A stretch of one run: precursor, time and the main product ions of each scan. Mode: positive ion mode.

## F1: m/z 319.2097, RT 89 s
259.003	80
257.981	40
249.048	45
241.097	50
241.023	47
240.988	337
236.937	46
205.125	51
200.996	47
198.995	67
180.984	288
164.968	81
162.974	999
138.828	46

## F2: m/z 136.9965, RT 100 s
134.977	126
125.010	142
124.025	88
121.108	68
121.040	94
118.001	72
117.002	88
116.006	999
109.018	111
107.992	82
107.000	480
97.994	189
96.994	99
69.953	66

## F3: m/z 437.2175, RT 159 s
435.223	897
421.090	779
404.707	897
393.294	745
355.677	864
342.952	779
318.936	779
307.249	813
273.896	728
252.872	728
211.010	813
168.079	897
164.966	897
151.023	999

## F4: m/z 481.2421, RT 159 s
479.275	999
394.977	854
390.162	693
383.083	758
373.087	789
368.997	709
323.112	693
315.922	789
301.146	677
299.160	789
294.990	677
188.868	741
183.103	806
136.974	709

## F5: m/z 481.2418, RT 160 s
447.171	840
442.080	753
429.442	724
415.899	666
412.452	999
393.653	695
378.655	767
347.156	738
343.911	681
313.356	709
302.111	724
299.126	724
281.047	695
235.136	681

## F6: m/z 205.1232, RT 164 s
196.126	99
184.057	99
183.032	90
182.982	99
179.004	92
178.121	999
172.037	94
166.088	156
162.972	420
145.064	88
143.043	109
141.076	92
141.057	118
141.018	92

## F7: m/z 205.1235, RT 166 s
196.131	247
190.129	108
180.984	130
179.124	236
178.121	999
174.048	122
162.974	286
162.040	106
155.058	108
148.095	93
147.043	101
142.028	91
105.071	89
84.032	89

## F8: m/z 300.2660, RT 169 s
298.177	787
289.102	616
269.108	712
259.974	829
257.240	999
257.077	616
250.080	616
221.125	840
219.979	585
209.156	861
190.936	574
178.054	585
140.144	861
123.047	595

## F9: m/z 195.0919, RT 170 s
192.988	488
185.096	478
179.108	478
176.041	488
174.969	608
162.065	999
155.999	456
155.058	553
154.041	532
149.961	575
139.110	478
121.101	651
118.081	445
116.069	608

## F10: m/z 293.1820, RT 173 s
291.188	149
291.125	175
280.189	190
257.112	133
248.111	216
230.107	292
220.128	139
212.095	593
211.128	999
194.086	214
179.106	200
160.133	196
157.097	183
156.140	169

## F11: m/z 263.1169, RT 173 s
261.139	148
245.116	80
205.130	70
192.115	76
189.160	72
184.153	87
183.150	999
161.076	68
157.142	112
156.139	711
145.121	67
132.076	65
121.101	127
62.073	63

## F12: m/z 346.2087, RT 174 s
329.169	161
290.161	145
286.201	374
285.110	353
267.104	295
231.143	195
230.139	999
193.137	148
174.075	269
163.118	142
158.117	177
119.856	153
116.070	240
102.051	140

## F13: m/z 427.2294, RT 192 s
348.188	112
329.157	85
309.101	79
276.157	82
268.071	89
250.178	104
249.139	107
248.132	144
247.131	999
247.091	82
203.104	143
199.093	85
163.119	92
133.110	83

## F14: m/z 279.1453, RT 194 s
261.145	227
256.165	66
247.186	59
231.133	56
218.015	54
204.109	123
203.104	999
200.100	54
178.961	54
151.954	67
147.113	55
97.031	58
78.889	54
60.945	52

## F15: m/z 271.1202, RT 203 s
269.208	619
251.918	640
232.173	680
231.095	930
225.020	610
205.128	769
195.106	849
187.113	780
171.119	599
170.059	590
168.040	610
145.107	769
136.972	999
87.931	590

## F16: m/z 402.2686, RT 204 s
343.276	207
342.265	300
287.208	222
286.197	574
243.092	185
231.141	392
230.140	999
202.089	189
185.047	222
177.136	192
174.075	740
123.043	189
117.073	222
102.057	207

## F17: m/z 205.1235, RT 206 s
203.104	999
193.112	256
180.985	310
178.119	887
165.130	367
164.060	223
162.975	590
162.068	231
161.094	223
160.047	223
157.021	215
155.108	256
154.051	252
121.101	227

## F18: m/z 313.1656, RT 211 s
269.144	714
264.117	828
248.969	699
247.174	670
234.944	670
232.923	756
210.909	699
203.107	999
196.923	728
189.128	756
172.954	799
157.070	657
147.082	699
145.102	770

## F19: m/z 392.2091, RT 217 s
375.223	677
374.218	743
360.194	644
355.921	479
343.191	611
342.188	999
312.916	537
243.088	520
166.067	653
161.095	719
137.041	661
133.065	553
121.066	520
105.072	760

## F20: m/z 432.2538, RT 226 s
350.248	287
333.174	364
303.787	259
300.120	254
266.948	254
246.126	292
226.953	486
208.078	265
207.063	999
176.028	298
152.946	309
133.062	386
129.054	304
127.114	304

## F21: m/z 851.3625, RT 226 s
807.990	62
805.793	46
795.532	48
669.746	64
442.222	48
439.198	128
438.266	55
438.197	341
437.193	999
437.135	53
435.236	57
434.294	49
365.168	57
130.171	51

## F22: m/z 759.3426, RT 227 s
757.336	66
756.900	62
694.661	58
684.715	59
661.735	67
614.741	58
471.236	70
441.302	78
439.205	114
438.199	259
437.194	999
377.011	61
186.097	58
165.089	58

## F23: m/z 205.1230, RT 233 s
195.072	243
182.939	259
180.986	409
180.065	243
179.126	311
178.118	869
167.963	249
165.128	352
163.108	259
162.973	999
152.042	269
141.019	290
100.934	254
81.115	243

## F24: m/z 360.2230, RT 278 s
348.867	794
328.214	643
321.184	657
306.164	684
300.918	671
254.184	643
232.938	671
220.077	726
219.897	684
207.059	643
186.966	739
185.131	999
138.041	739
98.855	684

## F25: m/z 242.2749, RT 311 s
224.081	605
222.261	584
211.068	584
209.132	542
208.980	584
203.094	574
198.995	584
180.986	946
166.966	542
164.195	691
162.970	999
150.168	584
130.005	468
107.965	468

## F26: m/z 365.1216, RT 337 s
363.253	710
322.179	650
317.162	710
301.150	553
291.006	553
287.164	867
286.313	999
272.938	758
225.083	626
219.148	565
202.095	590
191.071	590
163.078	565
162.133	602

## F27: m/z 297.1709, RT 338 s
295.095	593
257.249	546
252.990	593
251.220	558
232.927	546
221.112	999
196.178	604
186.923	546
186.221	569
173.075	662
172.045	569
162.976	593
150.058	848
141.147	534

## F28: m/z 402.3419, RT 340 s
399.229	132
349.931	132
308.174	137
306.900	129
292.145	137
284.266	298
283.265	999
263.163	163
227.097	148
201.096	163
194.997	129
193.095	166
166.992	148
129.029	137

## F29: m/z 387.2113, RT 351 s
385.281	754
385.236	938
365.176	999
349.210	769
337.918	754
337.892	722
330.908	722
319.944	722
313.176	800
262.128	692
233.160	676
229.054	692
197.023	676
81.895	769

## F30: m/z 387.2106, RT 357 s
385.235	999
366.966	338
353.245	358
351.168	425
347.162	418
308.181	331
267.934	344
251.122	344
227.998	351
217.037	432
191.971	425
191.096	344
139.116	338
117.068	344

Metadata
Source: Cyanobacteria
Acquired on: maXis
Preparation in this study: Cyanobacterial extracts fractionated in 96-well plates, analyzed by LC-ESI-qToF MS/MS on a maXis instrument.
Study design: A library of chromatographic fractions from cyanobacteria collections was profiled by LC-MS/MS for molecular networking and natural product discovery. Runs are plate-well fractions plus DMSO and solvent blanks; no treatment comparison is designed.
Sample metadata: method: LC-ESI-qToF MS/MS, maXis
Dataset: Cyanobacteria
